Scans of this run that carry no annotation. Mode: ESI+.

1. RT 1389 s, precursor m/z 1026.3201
m/z 237.0215 <148>  311.0479 <30>  681.1819 <35>  755.0906 <85>  976.2135 <136>  977.1639 <1000>.

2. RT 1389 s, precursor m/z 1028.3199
m/z 163.0602 <37>  207.0694 <44>  223.0638 <53>  237.0795 <1000>  238.0802 <221>  239.0762 <133>  311.0974 <53>.

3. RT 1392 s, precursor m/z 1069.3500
m/z 500.1124 <42>  955.8518 <32>  956.5709 <126>  957.6126 <116>  1012.4819 <1000>  1013.5889 <503>  1014.2420 <47>  1026.9347 <61>  1050.9672 <52>  1060.3121 <62>.

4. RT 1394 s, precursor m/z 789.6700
m/z 184.0335 <1000>  185.0152 <196>  186.0375 <39>  770.6213 <135>  771.6305 <103>.

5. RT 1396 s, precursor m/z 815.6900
m/z 184.0532 <1000>  185.0435 <270>  186.0308 <82>  797.6273 <276>.

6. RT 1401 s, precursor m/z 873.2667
m/z 309.3440 <92>  519.3694 <32>  689.4800 <126>  710.6723 <56>  723.6230 <60>  774.7410 <32>  785.6077 <31>  796.6115 <43>  813.5191 <1000>  814.4419 <702>  826.7654 <37>  835.6124 <31>  843.4907 <151>  854.8064 <158>  855.5733 <225>  856.3483 <39>.

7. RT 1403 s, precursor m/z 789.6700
m/z 183.9908 <1000>  184.9921 <213>  185.9988 <47>  770.5662 <134>  771.5774 <114>.

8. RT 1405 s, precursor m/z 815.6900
m/z 184.0337 <1000>  185.0351 <231>  186.0276 <88>  797.6533 <274>.

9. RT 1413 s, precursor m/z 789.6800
m/z 184.0115 <1000>  184.9785 <182>  185.9833 <45>  770.5987 <93>  771.6260 <119>.

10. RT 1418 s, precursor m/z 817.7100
m/z 183.9356 <1000>  184.9299 <232>  185.9638 <77>  798.7905 <34>  799.6240 <169>.

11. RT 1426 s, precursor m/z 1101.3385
m/z 163.0606 <58>  207.0694 <59>  223.0645 <66>  237.0794 <1000>  238.0801 <354>  239.0762 <222>  240.0776 <36>  311.0985 <56>.

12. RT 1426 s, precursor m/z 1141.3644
m/z 353.3081 <142>  773.0446 <145>  808.6859 <134>  833.6486 <140>  835.5674 <155>  853.8960 <219>  895.9497 <129>  911.6997 <124>  933.5766 <267>  939.9485 <131>  944.2877 <239>  978.6259 <200>  980.7075 <265>  995.0118 <216>  995.9012 <134>  1027.9457 <200>  1049.7198 <218>  1054.9558 <297>  1082.5616 <1000>  1092.2369 <163>  1096.7191 <351>  1097.9065 <178>  1101.9863 <267>  1107.0103 <184>  1110.1281 <178>  1121.9434 <269>  1124.0082 <248>  1124.9495 <425>.

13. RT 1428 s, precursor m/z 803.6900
m/z 184.0189 <1000>  185.0257 <168>  784.6505 <193>  785.6736 <93>.

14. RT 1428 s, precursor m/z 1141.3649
m/z 506.2469 <143>  536.0976 <162>  561.1909 <137>  605.5496 <125>  609.0975 <115>  619.1752 <146>  786.0256 <119>  810.5595 <120>  814.3911 <250>  815.2789 <205>  821.1760 <347>  824.6040 <111>  836.0125 <139>  836.6558 <190>  839.6943 <153>  885.3838 <267>  967.9005 <120>  1045.5206 <135>  1052.7115 <130>  1066.8068 <170>  1080.0575 <140>  1081.2352 <1000>  1096.5000 <233>  1105.8335 <185>  1108.7333 <183>  1115.3835 <203>  1122.9382 <576>  1123.7433 <568>.

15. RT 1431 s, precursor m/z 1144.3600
m/z 640.3115 <78>  749.5207 <50>  764.6755 <102>  765.6346 <51>  780.7095 <53>  809.4330 <107>  821.1462 <56>  823.6625 <1000>  824.7150 <398>  900.9637 <30>  1038.9474 <40>  1059.8442 <60>  1063.3795 <32>  1084.6183 <142>  1085.6327 <31>  1100.6735 <32>  1107.9070 <36>  1109.0562 <37>  1111.8750 <34>  1126.2327 <78>  1128.1082 <42>.

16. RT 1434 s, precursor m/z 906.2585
m/z 147.0659 <225>  149.0451 <330>  184.0736 <375>  185.0774 <48>  207.0327 <209>  221.0847 <752>  225.0433 <267>  239.0952 <144>  266.9994 <194>  281.0513 <608>  285.0098 <197>  295.1031 <52>  299.0620 <259>  324.9862 <32>  326.9663 <71>  341.0182 <974>  344.9771 <53>  355.0704 <1000>  359.0287 <405>  400.9851 <214>  415.0371 <190>  418.9958 <40>  429.0889 <319>  475.0036 <63>  489.0565 <34>.

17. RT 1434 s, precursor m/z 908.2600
m/z 147.0658 <402>  149.0450 <598>  207.0328 <291>  221.0848 <1000>  222.0851 <236>  223.0806 <181>  225.0433 <403>  239.0952 <241>  266.9993 <270>  281.0514 <706>  282.0517 <227>  283.0485 <235>  285.0096 <236>  299.0620 <355>  341.0181 <963>  342.0185 <462>  343.0162 <508>  355.0704 <970>  356.0709 <478>  357.0683 <527>  359.0287 <437>  360.0289 <215>  361.0269 <219>  400.9848 <203>  415.0371 <164>  429.0889 <250>  430.0893 <168>  431.0870 <221>.

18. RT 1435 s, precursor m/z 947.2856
m/z 520.4590 <100>  611.5284 <137>  638.3708 <111>  645.5296 <94>  784.6447 <129>  798.5073 <156>  822.7950 <163>  823.5873 <292>  826.4330 <209>  827.3648 <95>  828.5430 <369>  843.7975 <112>  844.5854 <107>  857.7939 <106>  861.5732 <153>  884.7242 <151>  885.9223 <194>  886.5989 <542>  887.5790 <824>  888.6080 <908>  900.5894 <152>  904.1261 <112>  910.6713 <326>  911.6030 <213>  917.3054 <208>  928.7502 <1000>  929.7678 <865>  937.8029 <99>.

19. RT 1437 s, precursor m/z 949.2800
m/z 354.2054 <139>  426.6534 <123>  637.3499 <127>  649.4005 <116>  735.5882 <122>  744.7526 <126>  788.4200 <163>  791.9045 <155>  799.7397 <201>  805.7510 <167>  826.8005 <156>  829.5583 <167>  845.5203 <149>  854.7795 <141>  863.4695 <221>  864.6406 <373>  867.9861 <221>  881.5386 <182>  888.6205 <261>  889.5892 <1000>  890.4215 <231>  892.8841 <113>  904.7272 <177>  912.4675 <124>  915.2275 <114>  920.0936 <170>  930.7496 <170>  931.6786 <718>.

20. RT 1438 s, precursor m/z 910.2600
m/z 147.0658 <356>  149.0449 <669>  207.0326 <249>  221.0845 <981>  222.0854 <362>  223.0813 <496>  225.0433 <374>  239.0944 <206>  266.9995 <221>  281.0515 <568>  282.0515 <351>  283.0486 <450>  285.0095 <224>  299.0613 <235>  341.0176 <675>  342.0179 <560>  343.0157 <1000>  344.0158 <336>  355.0705 <617>  356.0705 <591>  357.0684 <994>  358.0676 <335>  359.0302 <296>  360.0279 <218>  361.0262 <408>  402.9827 <242>  431.0875 <247>  765.5944 <224>.

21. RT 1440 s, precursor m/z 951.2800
m/z 345.1723 <125>  478.5121 <87>  546.4647 <210>  548.4205 <468>  572.5308 <178>  610.7523 <103>  625.3035 <100>  749.7723 <99>  767.6901 <116>  793.6399 <105>  821.2474 <120>  828.1467 <88>  850.0999 <156>  862.8483 <102>  865.5556 <113>  866.5259 <173>  890.6166 <493>  891.5491 <1000>  892.5119 <743>  893.2684 <145>  894.1968 <115>  905.1744 <91>  910.4639 <148>  916.0781 <156>  918.8685 <112>  932.5266 <137>  933.7528 <397>  934.7332 <190>.

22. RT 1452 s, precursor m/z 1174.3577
m/z 149.0450 <32>  163.0605 <46>  207.0691 <74>  223.0629 <48>  237.0795 <1000>  281.0523 <41>  311.0992 <56>  779.6155 <32>.

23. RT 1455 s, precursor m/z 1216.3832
m/z 548.3489 <486>  651.4689 <261>  744.3793 <158>  765.4753 <384>  832.6966 <277>  833.5897 <322>  892.8069 <458>  986.6665 <214>  1015.3655 <360>  1048.8988 <259>  1085.4719 <311>  1126.8569 <203>  1128.0743 <327>  1141.1399 <220>  1156.7555 <285>  1157.6002 <211>  1158.2222 <328>  1165.5667 <81>  1173.8550 <104>  1176.8269 <314>  1185.1519 <418>  1186.1030 <310>  1194.2167 <187>  1198.8315 <377>  1199.8376 <1000>  1200.9304 <245>.

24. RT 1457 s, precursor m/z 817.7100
m/z 184.0012 <1000>  184.9907 <258>  186.0043 <80>  799.6458 <265>.

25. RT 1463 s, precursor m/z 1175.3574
m/z 905.1973 <82>  1127.0367 <1000>  1157.6696 <136>  1158.7222 <64>.

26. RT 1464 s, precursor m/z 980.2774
m/z 147.0659 <313>  149.0451 <472>  167.0555 <34>  207.0327 <248>  209.0113 <36>  221.0847 <808>  225.0433 <339>  239.0952 <170>  266.9994 <191>  281.0513 <1000>  285.0100 <167>  295.1034 <45>  299.0619 <406>  324.9859 <46>  326.9665 <141>  341.0182 <887>  344.9769 <97>  355.0704 <714>  359.0287 <397>  400.9850 <159>  415.0369 <375>  429.0891 <199>  475.0041 <62>.

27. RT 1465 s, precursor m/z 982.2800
m/z 147.0657 <392>  149.0450 <625>  207.0325 <315>  221.0845 <910>  222.0848 <198>  223.0809 <176>  225.0432 <391>  239.0948 <154>  266.9987 <196>  281.0511 <1000>  282.0515 <324>  283.0485 <245>  285.0097 <196>  299.0618 <423>  300.0631 <153>  326.9649 <145>  341.0181 <783>  342.0189 <365>  343.0162 <300>  355.0697 <584>  356.0714 <270>  357.0683 <312>  359.0283 <325>  360.0289 <171>  415.0373 <258>  416.0368 <149>  417.0345 <201>  429.0883 <133>.

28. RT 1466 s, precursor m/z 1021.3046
m/z 329.1210 <423>  390.0339 <333>  526.3780 <231>  623.3719 <411>  705.0941 <488>  705.8123 <526>  725.3502 <414>  739.5521 <258>  741.5929 <319>  751.1134 <269>  821.6716 <280>  835.7012 <297>  837.7174 <777>  838.6736 <667>  916.5561 <264>  918.5800 <319>  943.9745 <260>  957.8354 <280>  960.1738 <244>  960.8734 <314>  961.6704 <1000>  962.6339 <991>  989.4510 <326>  991.0033 <314>  998.6065 <361>  1002.8246 <862>  1003.7861 <625>  1012.2092 <694>.

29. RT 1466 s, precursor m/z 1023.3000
m/z 339.3216 <241>  449.2285 <188>  615.4478 <502>  618.6801 <270>  782.9237 <259>  788.6889 <626>  809.7525 <288>  839.0380 <220>  839.7830 <230>  883.0164 <356>  912.1183 <229>  914.0936 <790>  936.1212 <276>  938.6592 <210>  944.7148 <191>  949.0648 <262>  950.1896 <379>  953.4359 <285>  960.4500 <198>  963.2352 <200>  978.9092 <189>  986.6230 <234>  994.6630 <286>  1004.9139 <614>  1005.9829 <1000>  1006.7373 <373>  1013.9461 <420>  1014.6819 <586>.

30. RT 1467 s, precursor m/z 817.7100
m/z 184.0369 <1000>  185.0222 <263>  185.9947 <102>  799.7247 <274>.

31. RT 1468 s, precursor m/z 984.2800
m/z 147.0657 <477>  149.0451 <820>  151.0419 <215>  207.0323 <266>  221.0847 <1000>  222.0852 <313>  223.0810 <417>  225.0437 <492>  266.9995 <181>  281.0515 <944>  282.0517 <519>  283.0483 <661>  285.0094 <237>  299.0619 <390>  301.0600 <338>  341.0185 <637>  342.0182 <501>  343.0154 <779>  344.0203 <202>  355.0700 <460>  356.0708 <328>  357.0678 <492>  359.0301 <324>  360.0289 <230>  361.0257 <305>  415.0380 <181>  416.0350 <182>  417.0338 <296>.

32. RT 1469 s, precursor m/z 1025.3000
m/z 301.1244 <301>  347.2703 <183>  452.1901 <161>  556.3758 <354>  669.2299 <200>  795.6611 <237>  803.8475 <158>  839.7142 <432>  879.5530 <201>  883.7128 <287>  885.6285 <355>  901.7546 <441>  910.8162 <229>  926.6694 <203>  937.6236 <729>  942.2153 <193>  948.6620 <191>  950.1388 <217>  965.7686 <806>  966.7810 <159>  967.4884 <282>  985.2247 <250>  988.9512 <217>  994.2641 <491>  1003.7943 <456>  1006.8314 <1000>  1007.8897 <393>  1008.5526 <281>.

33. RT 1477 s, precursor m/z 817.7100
m/z 183.9329 <1000>  184.9139 <209>  185.9541 <70>  799.5832 <235>.

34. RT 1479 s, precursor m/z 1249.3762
m/z 163.0596 <39>  207.0684 <103>  223.0646 <83>  237.0793 <1000>  238.0801 <174>  311.0959 <48>  426.1818 <31>  686.9501 <32>  1206.9984 <36>.

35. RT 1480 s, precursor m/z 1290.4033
m/z 308.1776 <521>  571.1998 <301>  608.2023 <251>  633.0858 <182>  825.7482 <158>  1007.8654 <328>  1046.8511 <402>  1047.7852 <198>  1081.1415 <198>  1082.3689 <157>  1130.0865 <198>  1133.2059 <162>  1154.0653 <166>  1159.4452 <746>  1181.8829 <380>  1205.7877 <449>  1213.4996 <169>  1231.1375 <711>  1231.9683 <294>  1233.0736 <476>  1237.1812 <198>  1240.7117 <156>  1243.5243 <309>  1245.2281 <615>  1257.8058 <370>  1272.9681 <1000>  1273.9540 <163>  1283.6412 <322>.

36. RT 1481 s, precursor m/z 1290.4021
m/z 552.3637 <427>  627.5046 <179>  678.7258 <350>  800.0833 <415>  842.4375 <383>  857.9269 <191>  963.6187 <171>  1086.0701 <217>  1088.8994 <332>  1143.2878 <220>  1169.9546 <315>  1194.8145 <193>  1202.0635 <233>  1206.2952 <239>  1210.5594 <467>  1213.3088 <338>  1216.1149 <210>  1230.1212 <563>  1230.9451 <871>  1238.0273 <299>  1246.3652 <204>  1253.8738 <252>  1254.8156 <407>  1258.0216 <506>  1272.0486 <542>  1273.3057 <286>  1281.5414 <256>  1282.2987 <1000>.

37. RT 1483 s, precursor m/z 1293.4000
m/z 340.9627 <213>  371.0300 <245>  549.9946 <260>  575.5679 <361>  793.6287 <403>  877.6337 <309>  890.5519 <273>  1041.9424 <330>  1051.7025 <451>  1083.8981 <259>  1121.9353 <407>  1123.8961 <340>  1145.6519 <251>  1166.0049 <407>  1187.8179 <252>  1208.0111 <740>  1209.0787 <472>  1214.5731 <339>  1231.9146 <267>  1232.8557 <597>  1242.6798 <229>  1245.0332 <401>  1248.5653 <379>  1250.8719 <226>  1254.0383 <353>  1274.6891 <1000>  1275.9390 <833>  1277.2365 <223>.

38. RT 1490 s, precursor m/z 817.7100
m/z 183.9450 <1000>  184.9521 <153>  185.9348 <53>  757.4128 <34>  799.5923 <216>.

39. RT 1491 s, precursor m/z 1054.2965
m/z 147.0656 <389>  149.0450 <559>  207.0326 <292>  221.0847 <982>  222.0849 <197>  225.0434 <426>  239.0953 <189>  266.9995 <321>  281.0512 <1000>  282.0517 <347>  285.0096 <260>  286.0103 <79>  299.0622 <433>  300.0626 <146>  326.9662 <134>  341.0182 <652>  342.0182 <302>  344.9768 <82>  355.0703 <940>  356.0712 <456>  359.0287 <333>  360.0284 <124>  400.9858 <205>  401.9858 <107>  415.0368 <304>  416.0379 <182>  429.0888 <114>  430.0916 <72>.

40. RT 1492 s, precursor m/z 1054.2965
m/z 147.0656 <319>  149.0449 <482>  167.0553 <38>  207.0324 <273>  209.0117 <44>  221.0845 <911>  225.0430 <364>  239.0949 <168>  266.9989 <277>  281.0511 <1000>  285.0095 <249>  295.1031 <45>  299.0618 <449>  324.9865 <46>  326.9654 <158>  341.0179 <681>  344.9765 <90>  355.0700 <989>  359.0283 <321>  400.9846 <211>  415.0368 <347>  418.9944 <37>  429.0888 <133>  460.9478 <33>  475.0053 <47>.

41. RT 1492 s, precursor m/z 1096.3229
m/z 355.2262 <274>  573.4489 <178>  619.2402 <369>  670.6514 <222>  705.7401 <168>  725.7506 <169>  785.3387 <170>  831.5919 <251>  841.7026 <228>  893.8727 <283>  897.5120 <183>  936.5955 <323>  950.9577 <329>  965.7791 <263>  969.8540 <181>  1007.5511 <243>  1011.7099 <630>  1026.7281 <321>  1034.8435 <220>  1036.7930 <958>  1037.8080 <477>  1038.6254 <166>  1043.1296 <280>  1060.7445 <335>  1063.0516 <176>  1076.9683 <271>  1078.8193 <412>  1079.8578 <1000>.

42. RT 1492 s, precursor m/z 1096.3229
m/z 555.2888 <114>  626.4796 <117>  770.8715 <145>  803.7202 <208>  824.5461 <194>  838.5730 <87>  863.9906 <125>  885.0442 <127>  896.0461 <92>  909.8079 <130>  920.9023 <127>  963.7537 <99>  964.9914 <117>  983.0403 <110>  991.9421 <141>  997.9999 <107>  1007.9146 <230>  1008.7486 <88>  1035.1567 <191>  1035.8624 <163>  1037.8295 <316>  1052.0107 <100>  1052.8185 <390>  1060.0343 <165>  1060.8015 <180>  1075.6913 <140>  1077.9387 <1000>  1078.8511 <633>.

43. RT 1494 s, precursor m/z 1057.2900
m/z 147.0656 <407>  149.0450 <663>  207.0322 <342>  221.0845 <1000>  222.0848 <324>  223.0805 <248>  225.0425 <443>  239.0956 <185>  266.9999 <231>  281.0512 <809>  282.0517 <404>  283.0482 <347>  285.0091 <225>  299.0613 <372>  300.0622 <171>  301.0599 <187>  326.9621 <139>  341.0179 <521>  342.0182 <329>  343.0154 <289>  355.0699 <660>  356.0704 <476>  357.0677 <357>  358.0692 <167>  359.0288 <218>  360.0295 <151>  415.0376 <153>  417.0356 <173>.

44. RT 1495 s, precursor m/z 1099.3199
m/z 500.3517 <227>  587.6120 <298>  629.6749 <226>  634.8591 <257>  654.7921 <200>  799.7568 <296>  810.8148 <229>  829.7793 <214>  842.6640 <336>  868.0900 <205>  896.8272 <238>  910.8531 <301>  936.8671 <243>  963.9550 <180>  968.9626 <350>  986.2371 <473>  1014.0880 <249>  1014.7246 <902>  1023.9550 <438>  1037.4337 <352>  1038.9496 <422>  1039.7085 <868>  1041.1239 <210>  1055.3018 <226>  1068.1080 <483>  1075.7777 <317>  1080.9681 <709>  1081.9150 <1000>.

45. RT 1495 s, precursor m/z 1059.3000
m/z 147.0658 <441>  149.0450 <691>  207.0326 <308>  221.0847 <1000>  222.0848 <426>  223.0809 <435>  225.0432 <395>  226.0432 <184>  266.9998 <226>  281.0512 <791>  282.0512 <535>  283.0486 <619>  284.0491 <217>  285.0100 <185>  299.0620 <323>  300.0623 <230>  301.0591 <255>  341.0175 <355>  342.0182 <362>  343.0158 <521>  344.0156 <245>  355.0699 <502>  356.0708 <511>  357.0673 <668>  358.0679 <380>  359.0320 <201>  361.0261 <230>  417.0354 <253>.

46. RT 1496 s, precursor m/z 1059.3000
m/z 267.0366 <190>  268.0776 <131>  269.0504 <172>  281.0078 <400>  282.0171 <296>  283.0229 <386>  284.0535 <181>  341.0129 <126>  341.9883 <186>  343.0042 <214>  355.0439 <714>  356.0477 <574>  357.0166 <1000>  358.0422 <535>  359.0185 <221>  417.0104 <111>  429.0726 <203>  430.0795 <253>  431.0704 <380>  432.0417 <312>  433.0521 <151>  503.0505 <110>  504.0811 <193>  505.1006 <313>  506.0974 <295>  507.1052 <157>  1040.8361 <127>  1042.0964 <182>.

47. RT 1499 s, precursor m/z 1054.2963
m/z 147.0656 <294>  149.0448 <506>  207.0323 <274>  221.0844 <823>  225.0429 <343>  239.0948 <201>  266.9997 <263>  281.0510 <986>  285.0102 <244>  295.1055 <42>  299.0615 <457>  324.9877 <52>  326.9654 <166>  341.0180 <759>  344.9761 <105>  355.0699 <1000>  359.0290 <360>  400.9852 <194>  415.0365 <362>  429.0894 <132>  475.0082 <57>  489.0560 <44>  658.5183 <31>  874.9001 <32>  1025.8260 <33>.

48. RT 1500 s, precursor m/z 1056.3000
m/z 147.0658 <371>  149.0449 <587>  207.0326 <318>  221.0843 <1000>  222.0842 <165>  223.0824 <104>  225.0428 <296>  239.0933 <136>  266.9997 <198>  281.0510 <900>  282.0515 <260>  283.0482 <215>  285.0104 <188>  299.0619 <371>  300.0613 <112>  301.0615 <95>  326.9657 <142>  341.0174 <551>  342.0179 <246>  343.0155 <239>  355.0700 <858>  356.0714 <287>  357.0681 <284>  359.0296 <179>  400.9878 <111>  415.0346 <201>  416.0377 <149>  417.0364 <157>.

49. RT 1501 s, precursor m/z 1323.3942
m/z 149.0444 <32>  163.0599 <33>  207.0690 <121>  221.0830 <33>  223.0638 <133>  225.0440 <40>  237.0793 <1000>  238.0805 <189>  239.0747 <81>  311.0970 <50>.

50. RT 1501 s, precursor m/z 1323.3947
m/z 163.0603 <57>  207.0686 <112>  223.0649 <68>  237.0793 <1000>  238.0799 <184>  311.1001 <36>.

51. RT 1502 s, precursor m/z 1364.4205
m/z 518.4358 <102>  555.5084 <240>  671.5134 <340>  673.5792 <125>  718.6488 <138>  929.2070 <163>  941.4318 <173>  960.8947 <104>  1053.6923 <112>  1082.9745 <155>  1095.2720 <120>  1247.2020 <146>  1248.9113 <219>  1251.1145 <151>  1278.7974 <163>  1280.8765 <134>  1283.3970 <188>  1291.1731 <122>  1304.7515 <241>  1305.8868 <161>  1307.0311 <155>  1313.0358 <111>  1315.8888 <163>  1318.4585 <220>  1329.1558 <362>  1333.1228 <165>  1346.2906 <112>  1347.4253 <1000>.

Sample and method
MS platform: LTQ Velos ETD
Run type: pooled QC
Method: LC-MS/MS lipidomics positive mode
Project: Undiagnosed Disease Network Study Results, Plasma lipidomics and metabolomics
